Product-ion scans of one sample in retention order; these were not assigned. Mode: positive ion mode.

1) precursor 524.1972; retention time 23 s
{"peaks": [[365.1093,4],[185.0912,27],[184.0676,3],[183.0836,12],[182.0799,100],[180.1006,3],[166.0582,9],[165.0542,100],[163.0593,22],[147.0446,11],[145.0485,21],[137.0768,6],[136.0751,75],[127.0367,4],[123.0440,11],[119.0486,5],[91.0390,7],[85.0284,4]]}

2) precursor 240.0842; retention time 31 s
{"peaks": [[212.0671,7],[182.0519,9],[181.0478,80],[179.0820,6],[138.0273,15],[137.0231,100],[134.0849,6],[127.0510,5]]}

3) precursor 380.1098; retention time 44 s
{"peaks": [[374.0855,3],[274.0545,6],[273.0505,58],[255.0386,20],[252.0712,9],[237.0274,10],[221.0634,27],[219.0171,6],[204.0571,6],[203.0532,100],[200.2343,7],[195.1150,3],[182.0737,10],[181.0709,95],[156.0743,3],[138.0650,19],[136.0748,8],[110.0701,5]]}

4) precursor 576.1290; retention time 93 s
{"peaks": [[416.0841,22],[415.0799,99],[398.0757,8],[397.0710,40],[371.0906,13],[346.1153,9],[345.1129,33],[327.1018,25],[272.0437,34],[255.0377,14],[254.0327,100],[236.0227,42],[228.0539,27],[218.0131,18],[210.0427,26],[192.0329,20],[180.0663,8],[127.0389,7]]}

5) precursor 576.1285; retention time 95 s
{"peaks": [[416.0833,17],[415.0818,100],[398.0737,9],[397.0701,39],[371.0912,11],[358.0565,6],[345.1114,24],[327.1014,26],[272.0435,35],[255.0369,11],[254.0329,90],[236.0226,37],[228.0542,29],[218.0100,11],[210.0426,25],[192.0331,18],[139.0387,6],[105.0351,8]]}

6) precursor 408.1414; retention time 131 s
{"peaks": [[320.1047,26],[287.0699,14],[241.0761,100],[235.0772,16],[232.0690,60],[223.0650,12],[218.0703,10],[217.0688,92],[216.0681,11],[210.0766,8],[204.0589,18],[196.0484,9],[195.0889,20],[194.0807,8],[175.0463,7],[166.0460,18],[153.0416,11],[149.0798,8]]}

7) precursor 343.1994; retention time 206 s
{"peaks": [[324.2182,5],[243.1490,4],[228.1233,6],[203.1100,11],[202.1069,100],[162.0760,3],[156.0994,2],[146.0527,2],[145.0489,46],[143.0939,5],[140.1434,2],[124.1188,4],[123.1157,16],[102.0893,4],[101.0232,3],[99.0417,3],[84.0813,3],[81.0702,4]]}

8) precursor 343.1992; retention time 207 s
{"peaks": [[341.1552,1],[324.2141,3],[284.1844,1],[243.1484,4],[228.1222,6],[203.1111,12],[202.1064,100],[162.0757,5],[146.0506,3],[145.0487,60],[143.0914,3],[140.1432,3],[123.1162,21],[102.0914,6],[101.0231,5],[99.0426,3],[84.0804,3],[81.0698,4]]}

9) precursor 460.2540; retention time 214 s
{"peaks": [[460.2562,21],[458.1928,5],[431.7148,7],[247.1357,22],[246.1322,100],[216.1221,21],[201.1254,6],[189.0739,16],[188.0686,7],[145.0486,11],[136.0736,5],[132.0683,10],[129.1020,5],[123.1183,16],[115.0396,9],[102.0914,7],[101.0237,5],[99.0435,6]]}

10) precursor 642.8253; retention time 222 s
{"peaks": [[629.3186,4],[528.2775,7],[500.2917,3],[401.2015,4],[385.7021,3],[304.1413,3],[303.1388,17],[302.1347,100],[284.1238,5],[241.1300,3],[205.0833,8],[156.0812,5],[155.0811,23],[127.0846,3],[102.0541,5],[87.0550,4],[86.0967,3],[70.0656,6]]}

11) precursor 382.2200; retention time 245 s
{"peaks": [[221.1623,4],[202.1053,4],[201.2393,12],[200.2369,100],[200.1870,2],[184.1539,3],[183.1482,24],[183.1103,2],[156.1376,10],[120.0782,3],[116.0696,2],[102.0883,2],[99.0445,4],[89.0604,3],[81.0702,2]]}

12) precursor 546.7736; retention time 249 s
{"peaks": [[545.1976,6],[529.2592,11],[484.2431,7],[462.2370,6],[318.1876,6],[212.1412,6],[211.1370,6],[205.0958,18],[189.0758,11],[188.0700,100],[185.1296,10],[183.1469,13],[159.0895,17],[146.0586,19],[130.0472,6],[129.1021,15],[120.0820,10],[86.0938,6]]}

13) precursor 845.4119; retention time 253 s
{"peaks": [[845.4116,100],[743.8672,8],[743.3656,11],[686.8219,5],[546.2742,6],[484.2402,5],[416.2374,16],[415.2339,58],[355.1990,5],[318.1812,14],[268.1651,9],[212.1467,7],[211.1437,44],[205.0973,12],[188.0697,11],[184.1518,9],[183.1488,81],[70.0657,7]]}

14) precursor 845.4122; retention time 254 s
{"peaks": [[845.4121,99],[743.8641,14],[743.3655,10],[687.3256,6],[484.2401,10],[416.2360,20],[415.2336,71],[355.1969,8],[318.1798,15],[268.1647,14],[212.1467,7],[211.1434,51],[205.0967,15],[188.0697,12],[184.1528,11],[183.1486,100],[159.0912,6],[70.0647,6]]}

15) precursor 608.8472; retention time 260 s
{"peaks": [[481.2617,21],[437.2362,36],[419.2222,14],[393.2090,23],[350.1848,11],[349.1833,26],[331.1729,17],[287.1462,11],[261.1343,16],[243.1232,22],[177.1128,32],[155.0719,15],[133.0858,100],[131.0686,10],[120.0848,12],[113.0614,11],[111.0452,16],[89.0597,50]]}

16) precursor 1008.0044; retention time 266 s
{"peaks": [[1008.0027,100],[998.9927,3],[951.4633,5],[950.9603,4],[906.4642,4],[905.9622,5],[905.4534,5],[546.2762,5],[535.3237,8],[422.2398,5],[416.2380,14],[415.2341,54],[325.1875,16],[318.1818,6],[212.1024,8],[211.1431,28],[205.0979,6],[183.1500,12]]}

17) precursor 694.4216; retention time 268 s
{"peaks": [[569.3156,13],[525.2900,24],[481.2597,24],[437.2408,27],[393.2076,28],[375.2048,13],[349.1686,15],[331.1767,15],[287.1436,18],[283.1711,11],[261.1243,9],[217.0983,10],[199.0944,10],[177.1100,51],[155.0694,20],[134.0860,9],[133.0859,100],[89.0591,35]]}

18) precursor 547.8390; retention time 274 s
{"peaks": [[432.7574,17],[418.7590,11],[410.2533,10],[393.2201,12],[377.2158,9],[376.7190,45],[376.2166,100],[362.7224,20],[362.2177,41],[353.2294,13],[328.1925,14],[327.6905,29],[314.1911,16],[313.6920,32],[240.1568,21],[231.1696,26],[183.1479,24],[86.0965,15]]}

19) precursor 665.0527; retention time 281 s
{"peaks": [[647.2924,3],[623.0333,14],[622.0302,100],[605.2552,3],[558.0134,3],[540.0143,4],[534.2186,5],[205.0974,3],[188.0726,11],[183.1476,4],[146.0578,3],[141.1003,4]]}

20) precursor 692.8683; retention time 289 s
{"peaks": [[677.3630,10],[676.3652,36],[473.2454,11],[472.2335,8],[460.7484,13],[395.2148,9],[394.2085,33],[351.2067,12],[326.1720,18],[296.1484,17],[295.1425,88],[268.1538,16],[267.1490,100],[245.1268,13],[227.1019,16],[217.1336,12],[204.1337,13],[120.0806,95]]}

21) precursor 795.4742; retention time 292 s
{"peaks": [[795.4741,100],[736.9343,22],[680.8941,25],[680.3904,30],[441.3067,39],[439.2534,28],[393.2473,27],[326.1689,36],[324.2288,19],[280.1647,42],[231.1696,62],[227.1017,26],[211.1439,34],[209.0905,27],[199.1076,36],[197.1287,22],[183.1472,30],[86.0961,21]]}

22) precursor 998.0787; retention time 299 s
{"peaks": [[998.0793,100],[882.9979,20],[882.4965,19],[843.4637,22],[730.9531,17],[730.3731,18],[535.2575,22],[534.2556,67],[441.3065,40],[421.1734,17],[406.2139,15],[405.2133,65],[277.1544,25],[258.1083,46],[249.1592,31],[231.1696,15],[211.1442,16],[101.0702,16]]}

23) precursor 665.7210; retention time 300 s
{"peaks": [[623.0317,14],[622.0275,100],[539.9984,5],[534.2539,5],[421.1702,5],[406.2149,4],[405.2133,13],[292.1274,5],[277.1510,7],[258.1064,8],[250.1620,4],[249.1589,19],[231.1702,13],[197.1313,7],[169.1333,5],[136.0747,24],[101.0707,7],[86.0978,9]]}

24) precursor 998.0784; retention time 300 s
{"peaks": [[998.0744,100],[883.4971,14],[882.4972,20],[843.4635,26],[730.9645,19],[535.2608,21],[534.2559,62],[441.3056,32],[421.1743,27],[405.2135,72],[292.1271,19],[277.1531,29],[258.1071,44],[249.1608,30],[231.1723,17],[211.1408,31],[136.0751,18],[101.0704,27]]}

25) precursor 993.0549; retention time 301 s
{"peaks": [[933.5399,23],[893.4993,20],[762.7463,43],[762.4138,36],[762.0817,73],[761.7471,42],[654.3632,44],[653.3605,100],[638.3537,49],[635.3565,27],[583.3220,29],[453.2461,59],[340.1612,37],[296.1966,29],[244.1635,20],[226.1199,25],[197.1279,28],[169.1329,20]]}

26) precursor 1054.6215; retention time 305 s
{"peaks": [[1054.6226,100],[956.5446,15],[843.4664,13],[730.9556,12],[648.3455,21],[647.3406,62],[534.2554,18],[518.2972,24],[441.3059,33],[421.1715,33],[407.2656,12],[390.2385,17],[292.1283,34],[258.1071,18],[227.1756,32],[211.1428,13],[199.1797,17],[136.0752,19]]}

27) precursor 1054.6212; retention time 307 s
{"peaks": [[1054.6217,100],[956.5459,19],[939.5410,17],[939.0379,20],[648.3413,28],[647.3384,83],[619.3444,16],[534.2576,18],[518.2973,31],[441.3082,46],[421.1705,40],[390.2384,28],[292.1289,56],[258.1087,26],[227.1741,49],[211.1439,20],[199.1797,32],[136.0750,32]]}

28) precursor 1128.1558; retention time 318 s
{"peaks": [[1128.1570,100],[1103.6160,10],[1094.6724,10],[1013.0768,10],[795.4135,21],[794.4102,48],[665.3659,17],[537.3086,18],[509.3129,11],[441.3076,31],[421.1722,18],[405.2133,13],[375.2461,10],[374.2445,58],[292.1293,15],[261.1598,60],[258.1086,11],[233.1641,19]]}

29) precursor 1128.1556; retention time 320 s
{"peaks": [[1128.1567,92],[1094.6763,16],[795.4121,27],[794.4091,60],[665.3659,27],[537.3083,24],[534.2556,17],[509.3143,16],[441.3060,55],[421.1713,27],[405.2122,24],[375.2459,18],[374.2433,90],[292.1289,27],[261.1598,100],[258.1083,23],[233.1640,34],[231.1710,17]]}

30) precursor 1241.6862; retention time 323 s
{"peaks": [[1241.6855,60],[1152.7024,54],[1151.6967,81],[1132.0778,56],[1131.5791,92],[1131.0774,69],[921.4973,71],[920.9933,61],[864.9532,66],[864.4511,82],[808.4105,52],[807.9086,63],[734.8764,48],[734.3743,72],[731.4542,59],[730.9523,74],[649.3216,56],[441.3075,100]]}

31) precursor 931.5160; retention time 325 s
{"peaks": [[779.9018,49],[779.3984,55],[723.3571,41],[722.8571,44],[649.8254,66],[649.3211,74],[613.8027,49],[441.3056,43],[292.1283,45],[261.1228,53],[258.1084,42],[233.1282,65],[231.1698,100],[171.1124,49],[169.1325,43],[143.1173,83],[136.0753,56],[86.0960,42]]}

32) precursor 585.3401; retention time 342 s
{"peaks": [[585.3381,71],[538.3320,6],[416.2270,5],[397.2330,7],[373.2274,7],[372.2235,29],[371.2166,100],[331.1898,10],[325.2227,9],[324.2162,36],[242.1397,6],[217.1284,7],[216.1241,77],[203.1176,6],[202.1070,49],[145.0471,6],[124.1214,6],[123.1156,40]]}

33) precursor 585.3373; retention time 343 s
{"peaks": [[585.3411,35],[538.3341,2],[416.2295,2],[372.2221,4],[371.2155,17],[324.2177,7],[298.1985,4],[242.1384,5],[217.1264,16],[216.1230,100],[203.1098,3],[202.1071,8],[176.0935,2],[160.0686,2],[159.0660,10],[123.1162,16],[115.0413,2],[102.0928,2]]}

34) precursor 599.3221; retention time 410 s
{"peaks": [[365.1031,4],[341.2995,6],[340.2944,26],[339.2907,100],[335.0789,3],[311.1851,12],[265.2510,5],[261.0322,3],[214.2512,2],[109.1011,4],[97.1021,3],[83.0862,2]]}

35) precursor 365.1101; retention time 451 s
{"peaks": [[365.1088,100],[307.2759,4],[203.0547,21],[185.0436,12]]}

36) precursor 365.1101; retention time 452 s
{"peaks": [[365.1117,100],[308.2697,3],[307.2652,3],[203.0561,23],[185.0439,6]]}

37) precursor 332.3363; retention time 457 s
{"peaks": [[332.3374,98],[241.2771,15],[240.2719,100],[119.0888,8],[92.0599,5],[91.0558,64]]}

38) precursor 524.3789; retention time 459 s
{"peaks": [[524.3794,24],[507.3734,1],[506.3656,4],[342.3143,1],[341.3098,5],[258.1137,3],[186.0799,1],[185.0791,5],[184.0757,100],[125.0009,6],[105.1110,1],[104.1081,20],[86.0974,3]]}

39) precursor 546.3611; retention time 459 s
{"peaks": [[546.3596,16],[489.2960,8],[488.2895,31],[487.2864,100],[487.2187,4],[365.1136,5],[342.3140,5],[341.3090,19],[247.2076,9],[184.0742,3],[146.9837,16],[133.0871,5],[121.0661,4],[104.1085,26],[86.0993,4]]}

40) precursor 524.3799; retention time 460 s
{"peaks": [[524.3784,24],[522.6046,1],[507.3688,2],[506.3697,4],[447.2950,2],[342.3157,1],[341.3102,4],[258.1147,3],[185.0789,5],[184.0758,100],[125.0022,7],[105.1105,2],[104.1077,21],[86.0974,4]]}

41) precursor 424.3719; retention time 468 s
{"peaks": [[367.1148,7],[366.1136,7],[365.1112,100],[203.0583,25],[185.0490,7]]}

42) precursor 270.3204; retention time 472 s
{"peaks": [[270.3201,100],[149.0139,4],[85.1029,11],[71.0883,4]]}

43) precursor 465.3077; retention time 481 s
{"peaks": [[340.3016,24],[339.2970,100],[201.0570,11],[183.0443,36],[155.0121,32],[135.1204,5],[127.0171,13],[121.1034,6],[109.0996,7],[107.0914,6],[98.9855,13],[71.0881,5]]}

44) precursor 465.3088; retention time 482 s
{"peaks": [[420.3325,2],[341.2992,4],[340.3002,30],[339.2968,100],[265.2587,4],[247.2489,2],[201.0565,8],[184.0458,6],[183.0450,47],[155.0133,51],[154.9735,2],[139.1155,2],[135.1175,6],[127.0186,21],[121.0982,2],[98.9858,24],[97.1027,5],[95.0874,7]]}

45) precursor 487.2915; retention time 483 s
{"peaks": [[487.2899,100],[380.2938,5],[379.2888,7],[339.2941,21],[223.0360,9],[176.9915,4],[148.9994,20]]}

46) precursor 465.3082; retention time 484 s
{"peaks": [[341.3054,2],[340.2993,25],[339.2980,100],[265.2594,2],[203.0576,2],[201.0573,10],[184.0488,6],[183.0454,46],[155.0136,42],[149.1342,2],[135.1221,3],[127.0171,19],[121.1020,3],[111.1182,3],[107.0874,2],[98.9848,20],[97.1023,4],[83.0876,3]]}

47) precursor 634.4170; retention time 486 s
{"peaks": [[569.3256,5],[525.3004,4],[494.4034,44],[493.4002,100],[481.2768,5],[365.1158,4],[310.2920,11],[309.2865,33],[265.2559,12],[247.2464,4],[198.1534,5],[184.0754,8],[133.0876,6],[109.1026,11]]}

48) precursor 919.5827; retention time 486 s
{"peaks": [[919.5745,100],[917.5861,5],[917.0920,8],[916.5717,4],[853.5312,5],[569.3220,6],[481.2727,5],[437.2499,4],[365.1165,12],[353.3155,4],[349.1882,7],[310.2896,20],[309.2864,97],[261.1379,4],[177.1155,9],[133.0884,18],[89.0611,12],[87.0474,4]]}

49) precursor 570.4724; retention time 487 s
{"peaks": [[570.4758,5],[372.2399,13],[371.2354,54],[365.1131,6],[327.2108,13],[309.2880,12],[221.1420,12],[178.1186,9],[177.1168,43],[135.1227,5],[134.0927,8],[133.0880,100],[90.0636,5],[89.0618,53]]}

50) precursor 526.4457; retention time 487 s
{"peaks": [[523.6094,11],[339.2964,5],[328.2099,10],[327.2100,75],[283.1816,8],[239.1567,10],[221.1447,13],[178.1180,4],[177.1150,36],[134.0927,10],[133.0894,100],[89.0617,62]]}

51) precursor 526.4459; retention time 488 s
{"peaks": [[524.6231,8],[523.6122,20],[511.4038,7],[337.2195,6],[327.2102,66],[309.2876,7],[283.1806,9],[239.1558,7],[221.1425,11],[177.1140,33],[160.0795,31],[134.0934,9],[133.0877,100],[89.0621,45]]}

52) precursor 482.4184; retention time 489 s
{"peaks": [[480.5757,8],[365.1174,29],[340.3055,7],[339.2966,18],[283.1823,57],[239.1537,11],[195.1236,6],[183.0454,8],[177.1152,21],[155.0153,8],[134.0906,10],[133.0886,100],[89.0609,42]]}

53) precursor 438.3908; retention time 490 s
{"peaks": [[341.3172,51],[265.2604,21],[239.1529,73],[133.0887,100],[98.9871,22],[89.0622,24]]}

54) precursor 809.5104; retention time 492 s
{"peaks": [[809.5084,100],[807.5134,3],[807.0018,2],[806.5002,5],[743.9731,3],[743.4717,3],[481.2714,4],[437.2493,3],[349.1930,3],[311.2945,3],[310.2897,16],[309.2870,85],[265.2588,4],[247.2465,3],[184.0794,3],[177.1162,4],[133.0893,11],[89.0627,4]]}

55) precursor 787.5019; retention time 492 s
{"peaks": [[787.4960,100],[785.9902,3],[785.4858,3],[784.4807,4],[525.3075,3],[481.2780,3],[437.2485,3],[365.1195,3],[349.1939,2],[311.2962,2],[310.2916,17],[309.2867,71],[265.2603,3],[184.0776,26],[177.1169,3],[135.1231,2],[133.0882,12],[89.0624,4]]}

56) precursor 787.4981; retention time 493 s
{"peaks": [[787.4953,100],[785.4807,2],[784.9819,5],[784.4933,6],[721.4517,3],[481.2763,2],[437.2456,4],[393.2229,3],[365.1194,4],[311.2964,4],[310.2909,16],[309.2862,77],[265.2605,3],[261.1353,2],[184.0774,26],[177.1165,5],[133.0868,8],[89.0626,4]]}

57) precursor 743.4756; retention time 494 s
{"peaks": [[743.4670,100],[741.4588,4],[740.9564,6],[740.4571,7],[677.4382,3],[481.2711,3],[437.2515,4],[393.2199,3],[365.1205,2],[311.2935,3],[310.2903,24],[309.2857,79],[265.2601,3],[247.2473,3],[177.1150,3],[133.0871,11],[89.0621,6],[87.0461,3]]}

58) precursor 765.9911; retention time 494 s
{"peaks": [[765.9821,100],[762.9881,4],[762.4653,4],[569.4070,3],[437.2426,3],[423.0778,8],[366.1152,3],[365.1135,40],[349.1941,3],[331.1802,3],[310.2894,23],[309.2865,99],[184.0766,3],[177.1177,5],[133.0874,10],[95.0883,3],[89.0626,6],[87.0455,3]]}

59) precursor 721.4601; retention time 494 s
{"peaks": [[721.4540,100],[718.9472,3],[718.4421,7],[366.1169,3],[365.1134,12],[349.1884,3],[311.2947,4],[310.2891,23],[309.2856,80],[265.2593,7],[261.1435,4],[247.2465,3],[243.1292,3],[184.0771,3],[177.1174,5],[135.1190,4],[133.0884,9],[89.0621,3]]}

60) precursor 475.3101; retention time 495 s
{"peaks": [[420.2455,2],[419.2455,8],[365.1876,4],[365.1141,2],[364.1850,25],[363.1822,88],[325.1310,4],[309.1270,3],[308.1205,17],[307.1173,100],[276.9812,2],[258.9677,2],[252.0579,11],[251.0531,84],[147.1223,4]]}

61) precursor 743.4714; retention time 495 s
{"peaks": [[743.4677,100],[741.4460,3],[740.9692,4],[740.4579,3],[481.2803,2],[437.2467,3],[393.2192,2],[365.1166,2],[349.1948,3],[331.1794,2],[311.2998,3],[310.2888,21],[309.2862,64],[265.2589,4],[177.1156,4],[155.0737,2],[133.0889,8],[89.0633,5]]}

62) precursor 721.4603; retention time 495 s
{"peaks": [[721.4546,100],[719.4185,2],[718.9459,5],[718.4498,4],[481.2695,3],[437.2496,4],[365.1178,6],[331.1846,2],[310.2897,10],[309.2868,67],[265.2577,6],[243.1254,2],[200.2410,4],[184.0762,4],[177.1160,3],[149.1345,2],[133.0904,8],[90.0664,2]]}

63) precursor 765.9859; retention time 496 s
{"peaks": [[765.9821,100],[762.9783,5],[699.9397,3],[699.4441,4],[481.2733,4],[437.2458,3],[423.0717,8],[366.1192,5],[365.1158,38],[311.2936,3],[310.2910,21],[309.2869,88],[265.2584,3],[261.1374,3],[184.0771,7],[149.1370,3],[133.0888,11],[89.0628,4]]}

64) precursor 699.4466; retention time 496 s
{"peaks": [[699.4409,100],[696.9329,5],[696.4321,6],[624.3223,6],[623.3215,9],[520.2714,5],[519.2783,9],[437.2415,4],[365.1123,6],[325.1164,5],[311.3002,4],[310.2870,20],[309.2874,77],[265.2586,8],[177.1175,4],[145.0515,4],[133.0863,8],[89.0620,5]]}

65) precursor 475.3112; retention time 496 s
{"peaks": [[421.2494,1],[420.2482,2],[419.2451,8],[381.1986,2],[365.1835,2],[364.1841,22],[364.1453,2],[363.1826,87],[325.1251,2],[309.1248,2],[308.1225,18],[307.1178,100],[269.0654,2],[253.0639,1],[252.0564,11],[251.0532,85],[175.0197,2],[147.1175,3]]}

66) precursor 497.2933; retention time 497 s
{"peaks": [[497.2908,100],[495.5794,16],[495.3487,4],[494.5813,24],[442.2343,6],[441.2245,19],[365.1172,6]]}

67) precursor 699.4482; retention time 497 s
{"peaks": [[699.4411,100],[697.4369,3],[696.4295,4],[653.3526,4],[623.3256,9],[520.2848,4],[519.2769,10],[481.2823,3],[393.2162,3],[365.1127,5],[310.2919,10],[309.2850,66],[265.2569,3],[184.0788,6],[177.1153,4],[163.0617,15],[133.0904,8],[89.0614,7]]}

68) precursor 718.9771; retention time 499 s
{"peaks": [[716.4852,11],[715.4897,16],[365.1161,19],[310.2903,28],[309.2875,100],[242.2914,10],[200.2406,16],[184.0812,9],[133.0928,12],[131.0778,7],[89.0608,15]]}

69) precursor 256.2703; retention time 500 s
{"peaks": [[256.2704,100],[144.1414,3],[130.1244,4],[116.1072,4],[102.0924,11],[88.0772,7]]}

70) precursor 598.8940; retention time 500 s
{"peaks": [[365.1172,39],[309.2823,10],[308.2732,15],[307.2699,100],[155.0739,15],[133.0913,12]]}

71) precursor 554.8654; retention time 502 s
{"peaks": [[308.2762,36],[307.2721,100],[263.2495,18],[184.0769,21],[135.1171,18]]}

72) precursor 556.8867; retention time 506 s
{"peaks": [[554.8942,57],[554.3896,100],[366.1098,5],[365.1123,8],[307.2731,12],[177.1202,4],[95.0875,6],[89.0619,6]]}

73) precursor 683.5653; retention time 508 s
{"peaks": [[497.4272,2],[496.4205,8],[495.4200,18],[365.1128,3],[355.2797,4],[354.2798,20],[353.2764,100],[353.1950,2],[353.1541,1],[352.1621,2],[350.2719,2],[267.2751,2],[229.1464,1],[173.1214,2],[163.0637,3],[155.1129,2],[109.1037,2],[95.0875,1]]}

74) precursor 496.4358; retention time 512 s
{"peaks": [[494.5790,100],[365.1119,7],[283.1863,15],[177.1203,5],[133.0904,19],[89.0612,9]]}

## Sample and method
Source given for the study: food metagenome
Instrument: maXis
Method: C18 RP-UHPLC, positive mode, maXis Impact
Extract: ethanol
Dataset: GFOP - Food - Plate8 normalLQ
MassIVE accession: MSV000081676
